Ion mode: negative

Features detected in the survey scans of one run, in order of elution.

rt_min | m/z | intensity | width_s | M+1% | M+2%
17.11 | 258.983 | 6.1e0 | 8 | - | -
17.12 | 714.203 | 1.8e1 | 14 | - | -
17.12 | 134.897 | 1.4e1 | 26 | - | -
17.12 | 486.285 | 1.1e1 | 7 | - | -
17.14 | 169.990 | 1.3e1 | 9 | - | -
17.14 | 278.778 | 7.1e0 | 12 | - | -
17.14 | 133.925 | 6.1e0 | 8 | - | -
17.16 | 180.843 | 1.4e1 | 18 | - | -
17.16 | 142.887 | 1.3e1 | 19 | - | -
17.16 | 164.896 | 6.1e0 | 8 | - | -
17.18 | 219.987 | 1.2e1 | 24 | - | -
17.19 | 144.885 | 2.4e1 | 19 | - | -
17.19 | 134.894 | 1.4e1 | 12 | - | -
17.19 | 125.930 | 1.0e1 | 5 | - | -
17.21 | 1001.254 | 1.1e1 | 9 | - | -
17.23 | 160.888 | 8.1e0 | 15 | - | -
17.26 | 167.881 | 1.0e1 | 6 | - | -
17.28 | 715.181 | 7.4e0 | 10 | - | -
17.28 | 197.854 | 5.1e0 | 6 | - | -
17.29 | 325.188 | 1.9e1 | 4 | - | -
17.31 | 805.197 | 8.1e0 | 9 | - | -
17.31 | 646.517 | 5.1e0 | 10 | - | -
17.33 | 169.879 | 1.2e1 | 6 | - | -
17.36 | 114.934 | 8.1e0 | 9 | - | -
17.38 | 201.862 | 1.7e1 | 7 | - | -
17.38 | 135.904 | 1.1e1 | 16 | - | -
17.38 | 169.986 | 1.1e1 | 6 | - | -
17.38 | 161.892 | 1.1e1 | 15 | - | -
17.38 | 441.250 | 6.1e0 | 9 | - | -
17.40 | 517.138 | 1.7e1 | 7 | - | -
17.40 | 594.170 | 1.5e1 | 10 | - | -
17.40 | 609.162 | 1.4e1 | 3 | - | -
17.41 | 178.845 | 2.2e1 | 23 | - | -
17.41 | 805.640 | 5.9e0 | 5 | - | -
17.41 | 100.969 | 4.1e0 | 7 | - | -
17.43 | 144.888 | 2.4e1 | 17 | - | -
17.43 | 178.841 | 2.2e1 | 24 | - | -
17.43 | 159.896 | 1.2e1 | 5 | - | -
17.45 | 142.885 | 1.5e1 | 10 | - | -
17.45 | 397.224 | 1.5e1 | 17 | - | -
